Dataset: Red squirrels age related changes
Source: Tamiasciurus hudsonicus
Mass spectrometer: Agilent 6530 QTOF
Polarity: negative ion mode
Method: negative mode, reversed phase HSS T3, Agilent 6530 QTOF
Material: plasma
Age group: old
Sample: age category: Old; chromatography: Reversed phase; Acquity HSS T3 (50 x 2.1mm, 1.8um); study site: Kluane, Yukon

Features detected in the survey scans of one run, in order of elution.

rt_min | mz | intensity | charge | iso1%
0.54 | 756.984 | 3.8e3 | - | -
0.54 | 824.970 | 3.2e3 | - | -
0.55 | 970.815 | 8.5e3 | - | -
0.55 | 400.909 | 6.6e3 | - | -
0.55 | 264.934 | 4.2e3 | - | -
0.55 | 606.870 | 2.1e3 | - | -
0.55 | 538.885 | 1.5e3 | - | -
0.56 | 128.960 | 1.9e3 | - | -
0.57 | 648.855 | 6.8e3 | - | -
0.57 | 443.898 | 2.5e3 | - | -
0.58 | 480.794 | 8.5e3 | - | -
0.58 | 540.752 | 7.4e3 | - | -
0.58 | 172.941 | 5.0e3 | - | -
0.58 | 300.885 | 4.8e3 | - | -
0.58 | 290.856 | 8.5e3 | - | -
0.58 | 414.804 | 7.6e3 | - | -
0.58 | 590.676 | 6.8e3 | - | -
0.58 | 530.722 | 6.1e3 | - | -
0.58 | 348.815 | 6.1e3 | - | -
0.58 | 532.719 | 5.4e3 | - | -
0.58 | 162.912 | 5.2e3 | - | -
0.58 | 402.779 | 4.4e3 | - | -
0.58 | 648.636 | 4.1e3 | - | -
0.59 | 580.649 | 7.0e3 | - | -
0.59 | 462.734 | 7.0e3 | - | -
0.59 | 404.776 | 6.2e3 | - | -
0.59 | 172.022 | 6.1e3 | - | -
0.59 | 464.732 | 5.5e3 | - | -
0.59 | 222.049 | 5.2e3 | - | -
0.59 | 520.693 | 5.2e3 | - | -
0.59 | 522.690 | 5.0e3 | - | -
0.59 | 582.645 | 4.5e3 | - | -
0.59 | 524.687 | 3.0e3 | - | -
0.59 | 518.691 | 2.4e3 | - | -
0.60 | 294.804 | 2.8e3 | - | -
0.62 | 670.661 | 2.8e3 | - | -
0.67 | 162.839 | 6.7e3 | - | -
0.67 | 160.842 | 6.2e3 | - | -
0.67 | 152.988 | 5.0e3 | - | -
0.67 | 354.047 | 4.3e3 | - | -
0.67 | 477.145 | 3.2e3 | - | -
0.67 | 99.009 | 2.7e3 | - | -
0.67 | 306.972 | 2.7e3 | - | -
0.67 | 332.066 | 2.6e3 | - | -
0.67 | 469.045 | 2.5e3 | - | -
0.67 | 571.004 | 1.8e3 | - | -
0.67 | 527.005 | 1.5e3 | - | -
0.68 | 285.083 | 8.6e3 | - | -
0.68 | 371.120 | 8.5e3 | 1 | 19
0.68 | 243.062 | 7.7e3 | - | -
0.68 | 162.978 | 7.5e3 | - | -
0.68 | 345.997 | 7.3e3 | - | -
0.68 | 425.082 | 6.9e3 | - | -
0.68 | 288.038 | 6.8e3 | - | -
0.68 | 437.043 | 6.7e3 | - | -
0.68 | 296.088 | 6.5e3 | - | -
0.68 | 249.018 | 6.4e3 | - | -
0.68 | 209.065 | 6.3e3 | - | -
0.68 | 401.959 | 5.9e3 | - | -
0.68 | 403.955 | 5.8e3 | - | -
0.68 | 201.038 | 4.7e3 | - | -
0.68 | 539.139 | 4.6e3 | - | -
0.68 | 447.066 | 4.5e3 | - | -
0.68 | 287.048 | 4.2e3 | - | -
0.68 | 169.010 | 4.1e3 | - | -
0.68 | 495.000 | 3.8e3 | - | -
0.68 | 493.003 | 3.7e3 | - | -
0.68 | 461.915 | 3.5e3 | - | -
0.68 | 132.031 | 3.2e3 | - | -
0.68 | 349.083 | 3.1e3 | - | -
0.68 | 117.020 | 3.0e3 | - | -
0.68 | 231.051 | 3.0e3 | - | -
0.68 | 459.919 | 2.6e3 | - | -
0.68 | 114.055 | 2.4e3 | - | -
0.68 | 541.134 | 2.4e3 | - | -
0.68 | 71.015 | 2.3e3 | - | -
0.68 | 164.975 | 2.2e3 | - | -
0.68 | 103.004 | 2.2e3 | - | -
0.68 | 228.966 | 2.2e3 | - | -
0.68 | 519.874 | 2.2e3 | - | -
0.68 | 552.960 | 2.0e3 | - | -
0.68 | 178.055 | 2.0e3 | - | -
0.68 | 597.095 | 1.9e3 | - | -
0.68 | 239.068 | 1.9e3 | - | -
0.68 | 211.062 | 1.7e3 | - | -
0.68 | 226.060 | 1.7e3 | - | -
0.68 | 201.989 | 1.6e3 | - | -
0.68 | 364.117 | 1.6e3 | - | -
0.68 | 206.065 | 1.5e3 | - | -
0.69 | 177.041 | 5.1e3 | - | -
0.69 | 324.094 | 4.2e3 | - | -
0.69 | 160.061 | 4.1e3 | - | -
0.69 | 155.011 | 3.4e3 | - | -
0.69 | 126.020 | 3.4e3 | - | -
0.69 | 283.062 | 2.8e3 | - | -
0.69 | 533.169 | 2.1e3 | - | -
0.69 | 463.912 | 1.8e3 | - | -
0.69 | 550.961 | 1.7e3 | - | -
0.69 | 439.045 | 1.7e3 | - | -
0.69 | 222.935 | 1.4e3 | - | -
0.70 | 127.040 | 4.1e3 | - | -
0.70 | 396.091 | 1.8e3 | - | -
0.70 | 338.107 | 1.6e3 | - | -
0.70 | 78.920 | 1.5e3 | - | -
0.70 | 577.833 | 1.3e3 | - | -
0.71 | 116.035 | 6.5e3 | - | -
0.71 | 140.996 | 6.1e3 | - | -
0.71 | 116.071 | 5.9e3 | - | -
0.71 | 188.057 | 5.0e3 | - | -
0.71 | 154.881 | 4.4e3 | - | -
0.71 | 288.118 | 2.5e3 | - | -
0.71 | 193.816 | 2.5e3 | - | -
0.71 | 220.939 | 1.9e3 | - | -
0.72 | 226.958 | 8.3e3 | - | -
0.72 | 284.912 | 5.6e3 | - | -
0.72 | 340.874 | 5.1e3 | - | -
0.72 | 342.871 | 4.8e3 | - | -
0.72 | 170.994 | 4.6e3 | - | -
0.72 | 335.003 | 4.5e3 | - | -
0.72 | 356.985 | 4.3e3 | - | -
0.72 | 158.045 | 3.6e3 | - | -
0.72 | 115.999 | 3.5e3 | - | -
0.72 | 400.830 | 3.0e3 | - | -
0.72 | 301.024 | 2.9e3 | - | -
0.72 | 57.036 | 2.4e3 | - | -
0.72 | 398.835 | 2.3e3 | - | -
0.72 | 414.945 | 2.3e3 | - | -
0.72 | 458.787 | 2.0e3 | - | -
0.72 | 402.829 | 1.8e3 | - | -
0.72 | 103.007 | 1.8e3 | - | -
0.72 | 374.105 | 1.7e3 | - | -
0.72 | 62.992 | 1.7e3 | - | -
0.72 | 472.904 | 1.5e3 | - | -
0.72 | 197.026 | 1.4e3 | - | -
0.72 | 260.884 | 1.3e3 | - | -
0.73 | 174.040 | 8.0e3 | - | -
0.73 | 201.802 | 4.1e3 | - | -
0.73 | 231.999 | 1.3e3 | - | -
0.73 | 381.007 | 5.1e3 | - | -
0.73 | 402.987 | 4.7e3 | - | -
0.73 | 308.932 | 3.2e3 | - | -
0.73 | 982.992 | 2.2e3 | 1 | 25
0.74 | 328.918 | 8.0e3 | - | -
0.74 | 427.012 | 6.1e3 | - | -
0.74 | 272.958 | 5.2e3 | - | -
0.74 | 330.915 | 5.0e3 | - | -
0.74 | 111.009 | 4.9e3 | - | -
0.74 | 448.992 | 3.8e3 | - | -
0.74 | 173.007 | 3.6e3 | - | -
0.74 | 286.933 | 2.4e3 | - | -
0.74 | 249.980 | 2.2e3 | - | -
0.74 | 213.000 | 2.0e3 | - | -
0.74 | 212.871 | 1.4e3 | - | -
0.74 | 279.907 | 1.3e3 | - | -
0.74 | 390.983 | 1.3e3 | - | -
0.75 | 303.004 | 3.6e3 | - | -
0.75 | 388.875 | 3.4e3 | - | -
0.75 | 386.876 | 3.1e3 | - | -
0.75 | 347.023 | 3.0e3 | - | -
0.75 | 369.005 | 1.7e3 | - | -
0.75 | 160.025 | 1.4e3 | - | -
0.76 | 310.966 | 3.1e3 | - | -
0.76 | 206.906 | 1.3e3 | - | -
0.77 | 146.951 | 4.5e3 | - | -
0.77 | 154.917 | 3.6e3 | - | -
0.77 | 88.988 | 3.6e3 | - | -
0.77 | 148.944 | 1.7e3 | - | -
0.77 | 284.846 | 1.5e3 | - | -
0.77 | 262.876 | 1.4e3 | - | -
0.78 | 186.985 | 3.2e3 | - | -
0.78 | 204.981 | 3.0e3 | - | -
0.78 | 208.962 | 2.8e3 | - | -
0.78 | 260.024 | 2.5e3 | - | -
0.78 | 204.912 | 2.1e3 | - | -
0.78 | 288.924 | 2.0e3 | - | -
0.78 | 188.983 | 1.7e3 | - | -
0.78 | 160.960 | 1.4e3 | - | -
0.78 | 171.003 | 2.0e3 | - | -
0.78 | 226.966 | 1.7e3 | - | -
0.78 | 234.860 | 1.6e3 | - | -
0.78 | 286.846 | 1.4e3 | - | -
0.78 | 207.835 | 1.3e3 | - | -
0.79 | 190.972 | 6.2e3 | - | -
0.79 | 164.950 | 2.2e3 | - | -
0.79 | 102.957 | 1.8e3 | - | -
0.79 | 244.994 | 1.7e3 | - | -
0.80 | 103.003 | 2.4e3 | - | -
0.80 | 155.000 | 2.2e3 | - | -
0.80 | 206.004 | 1.7e3 | - | -
0.80 | 156.915 | 1.4e3 | - | -
0.81 | 148.043 | 4.4e3 | - | -
0.82 | 134.016 | 4.2e3 | - | -
0.82 | 252.961 | 2.7e3 | - | -
0.83 | 213.889 | 3.6e3 | - | -
0.83 | 215.885 | 2.7e3 | - | -
0.83 | 143.032 | 1.5e3 | - | -
0.83 | 166.016 | 1.3e3 | - | -
0.83 | 199.023 | 4.6e3 | - | -
0.84 | 254.982 | 4.2e3 | - | -
0.84 | 260.994 | 3.8e3 | - | -
0.84 | 245.027 | 2.8e3 | - | -
0.84 | 316.954 | 2.3e3 | - | -
0.85 | 371.009 | 3.4e3 | - | -
0.85 | 209.027 | 3.3e3 | - | -
0.85 | 425.063 | 2.3e3 | - | -
0.85 | 247.042 | 1.8e3 | - | -
0.85 | 381.041 | 1.7e3 | - | -
0.86 | 146.045 | 8.6e3 | - | -
0.86 | 193.071 | 8.0e3 | 1 | 12
0.86 | 320.989 | 2.7e3 | - | -
0.86 | 326.987 | 2.1e3 | - | -
0.86 | 314.059 | 1.8e3 | - | -
0.87 | 203.027 | 3.2e3 | - | -
0.87 | 444.996 | 3.0e3 | 1 | 19
0.87 | 126.015 | 2.6e3 | - | -
0.87 | 306.937 | 1.4e3 | - | -
0.88 | 174.018 | 2.5e3 | - | -
0.88 | 214.082 | 1.5e3 | - | -
0.88 | 305.000 | 1.5e3 | - | -
0.88 | 352.061 | 3.6e3 | - | -
0.88 | 374.117 | 1.4e3 | - | -
0.88 | 300.005 | 1.4e3 | - | -
0.89 | 372.105 | 7.2e3 | 1 | 21
0.89 | 243.957 | 2.5e3 | - | -
0.89 | 264.074 | 2.2e3 | - | -
0.89 | 258.071 | 1.7e3 | - | -
0.89 | 239.067 | 1.5e3 | - | -
0.90 | 187.991 | 6.0e3 | - | -
0.90 | 247.985 | 5.6e3 | - | -
0.90 | 298.008 | 3.6e3 | - | -
0.90 | 337.018 | 3.2e3 | - | -
0.90 | 273.073 | 2.7e3 | - | -
0.90 | 305.942 | 1.9e3 | - | -
0.90 | 351.055 | 1.9e3 | - | -
0.90 | 245.950 | 1.6e3 | - | -
0.90 | 375.986 | 1.5e3 | - | -
0.90 | 275.071 | 1.4e3 | - | -
0.91 | 112.986 | 8.0e3 | - | -
0.91 | 296.041 | 5.7e3 | - | -
0.91 | 131.037 | 4.0e3 | - | -
0.91 | 113.022 | 3.8e3 | - | -
0.91 | 318.024 | 3.3e3 | - | -
0.91 | 166.010 | 3.0e3 | - | -
0.91 | 391.057 | 1.7e3 | - | -
0.92 | 280.055 | 3.1e3 | - | -
0.92 | 286.947 | 2.2e3 | - | -
0.92 | 68.996 | 1.9e3 | - | -
0.93 | 204.969 | 2.2e3 | - | -
0.93 | 184.070 | 1.5e3 | - | -
0.93 | 285.065 | 1.4e3 | - | -
0.93 | 116.035 | 6.8e3 | - | -
0.93 | 283.050 | 2.0e3 | - | -
0.94 | 158.045 | 2.3e3 | - | -
0.94 | 335.106 | 2.3e3 | 1 | 20
0.94 | 370.056 | 2.0e3 | - | -
0.94 | 295.984 | 1.7e3 | - | -
0.94 | 282.057 | 1.4e3 | - | -
0.95 | 127.038 | 5.3e3 | - | -
0.95 | 216.043 | 3.5e3 | - | -
0.95 | 280.049 | 2.9e3 | - | -
0.95 | 221.065 | 2.5e3 | - | -
0.95 | 443.091 | 1.3e3 | - | -
0.96 | 292.081 | 5.1e3 | - | -
0.96 | 238.027 | 4.6e3 | - | -
0.96 | 175.026 | 4.2e3 | - | -
0.96 | 424.137 | 2.7e3 | - | -
0.96 | 350.039 | 2.5e3 | - | -
0.96 | 221.013 | 2.5e3 | - | -
0.96 | 441.075 | 2.2e3 | 1 | 34
0.96 | 155.014 | 1.4e3 | - | -
0.96 | 495.131 | 1.4e3 | - | -
0.97 | 383.122 | 5.0e3 | 1 | 29
0.97 | 137.035 | 3.6e3 | - | -
0.97 | 404.094 | 3.2e3 | 1 | 31
0.97 | 360.124 | 1.6e3 | - | -
0.97 | 233.029 | 1.4e3 | - | -
0.98 | 202.047 | 6.6e3 | - | -
0.98 | 333.093 | 5.5e3 | 1 | 21
0.98 | 159.030 | 3.9e3 | - | -
0.98 | 269.024 | 2.7e3 | - | -
0.98 | 296.089 | 2.4e3 | - | -
0.98 | 181.066 | 2.2e3 | - | -
0.98 | 186.045 | 7.5e3 | - | -
0.98 | 146.045 | 3.1e3 | - | -
0.98 | 226.063 | 1.4e3 | - | -
0.98 | 271.093 | 1.3e3 | - | -
0.99 | 174.041 | 6.5e3 | - | -
0.99 | 91.030 | 4.6e3 | - | -
0.99 | 260.055 | 1.4e3 | - | -
1.00 | 160.061 | 5.7e3 | - | -
1.00 | 229.084 | 5.5e3 | - | -
1.00 | 138.020 | 4.5e3 | - | -
1.00 | 323.007 | 1.8e3 | - | -
1.00 | 434.050 | 1.7e3 | - | -
1.00 | 350.947 | 1.3e3 | - | -
1.01 | 230.997 | 6.7e3 | - | -
1.01 | 227.017 | 4.8e3 | - | -
1.01 | 71.015 | 4.0e3 | - | -
1.01 | 263.032 | 3.7e3 | - | -
1.01 | 321.021 | 3.4e3 | - | -
1.01 | 377.042 | 3.1e3 | - | -
1.01 | 266.973 | 2.4e3 | - | -
1.01 | 328.967 | 2.2e3 | - | -
1.01 | 434.042 | 1.4e3 | - | -
1.02 | 224.981 | 2.8e3 | - | -
1.02 | 153.006 | 1.3e3 | - | -
1.02 | 425.058 | 1.3e3 | - | -
1.03 | 335.050 | 4.9e3 | - | -
1.03 | 264.989 | 3.4e3 | - | -
1.03 | 245.060 | 1.5e3 | - | -
1.03 | 371.014 | 1.4e3 | - | -
1.03 | 357.102 | 3.5e3 | - | -
1.03 | 62.992 | 1.9e3 | - | -
1.03 | 423.023 | 1.6e3 | - | -
1.04 | 247.035 | 3.1e3 | - | -
1.04 | 259.002 | 3.0e3 | - | -
1.04 | 325.025 | 2.8e3 | - | -
1.04 | 359.052 | 1.8e3 | - | -
1.05 | 248.980 | 5.3e3 | - | -
1.05 | 111.009 | 4.5e3 | - | -
1.05 | 310.970 | 4.0e3 | 1 | 16
1.05 | 405.031 | 3.0e3 | - | -
1.05 | 332.952 | 1.8e3 | - | -
1.06 | 379.089 | 2.8e3 | - | -
1.07 | 157.012 | 8.2e3 | - | -
1.07 | 280.043 | 2.4e3 | - | -
1.08 | 154.918 | 2.3e3 | - | -
1.08 | 169.047 | 6.8e3 | - | -
1.08 | 101.025 | 5.2e3 | - | -
1.08 | 213.888 | 1.9e3 | - | -
1.08 | 213.005 | 1.7e3 | - | -
1.08 | 150.932 | 1.6e3 | - | -
1.09 | 243.063 | 2.3e3 | 1 | 23
1.09 | 160.842 | 2.0e3 | - | -
1.09 | 57.035 | 1.8e3 | - | -
1.09 | 357.102 | 1.7e3 | - | -
1.09 | 316.101 | 1.4e3 | - | -
1.10 | 171.008 | 7.3e3 | - | -
1.10 | 280.049 | 2.4e3 | - | -
1.10 | 396.046 | 1.7e3 | - | -
1.11 | 129.026 | 2.4e3 | - | -
1.11 | 118.942 | 2.1e3 | - | -
1.11 | 203.051 | 1.4e3 | - | -
1.11 | 402.158 | 1.3e3 | - | -
1.12 | 238.029 | 4.5e3 | 1 | 21
1.12 | 240.037 | 2.1e3 | - | -
1.12 | 216.909 | 1.4e3 | - | -
1.13 | 199.804 | 1.6e3 | - | -
1.14 | 197.807 | 3.3e3 | - | -
1.14 | 187.003 | 1.6e3 | - | -
1.14 | 158.082 | 1.3e3 | - | -
1.15 | 195.810 | 2.9e3 | - | -
1.16 | 236.968 | 6.4e3 | - | -
1.16 | 257.028 | 6.2e3 | - | -
1.16 | 229.032 | 4.7e3 | - | -
1.16 | 176.975 | 3.6e3 | - | -
1.16 | 269.079 | 2.5e3 | - | -
1.16 | 258.950 | 2.0e3 | - | -
1.16 | 196.959 | 1.9e3 | - | -
1.16 | 385.100 | 1.8e3 | - | -
1.16 | 206.987 | 1.6e3 | - | -
1.17 | 174.977 | 8.1e3 | - | -
1.17 | 73.030 | 6.3e3 | 1 | 6
1.17 | 185.007 | 4.4e3 | - | -
1.17 | 279.858 | 2.2e3 | - | -
1.17 | 99.008 | 1.6e3 | - | -
1.18 | 277.860 | 2.4e3 | - | -
1.19 | 207.053 | 1.6e3 | - | -
1.19 | 167.003 | 5.6e3 | - | -
1.20 | 137.035 | 4.3e3 | - | -
1.20 | 213.890 | 1.5e3 | - | -
1.21 | 288.878 | 2.4e3 | - | -
1.22 | 185.994 | 6.5e3 | - | -
1.22 | 396.115 | 4.0e3 | 1 | 23
1.22 | 240.042 | 3.5e3 | - | -
1.22 | 308.098 | 3.4e3 | 1 | 21
1.22 | 164.012 | 2.7e3 | - | -
1.22 | 290.875 | 2.3e3 | - | -
1.22 | 164.947 | 1.9e3 | - | -
1.23 | 372.104 | 8.1e3 | 1 | 19
1.23 | 129.035 | 7.3e3 | - | -
1.23 | 247.984 | 4.4e3 | - | -
1.23 | 196.022 | 3.7e3 | 1 | 19
1.23 | 257.074 | 3.2e3 | - | -
1.23 | 187.993 | 2.4e3 | - | -
1.23 | 331.089 | 2.2e3 | 1 | 29
1.23 | 418.097 | 1.5e3 | - | -
1.24 | 280.062 | 5.7e3 | - | -
1.24 | 187.007 | 2.3e3 | - | -
1.24 | 203.054 | 1.5e3 | - | -
1.25 | 288.119 | 3.6e3 | - | -
1.25 | 111.012 | 1.7e3 | - | -
1.26 | 145.057 | 1.6e3 | - | -
1.26 | 193.018 | 1.5e3 | - | -
1.27 | 71.014 | 2.4e3 | - | -
1.27 | 270.976 | 1.6e3 | - | -
1.27 | 167.029 | 1.5e3 | - | -
1.29 | 158.081 | 2.2e3 | - | -
1.29 | 263.040 | 1.8e3 | - | -
1.29 | 160.061 | 4.1e3 | - | -
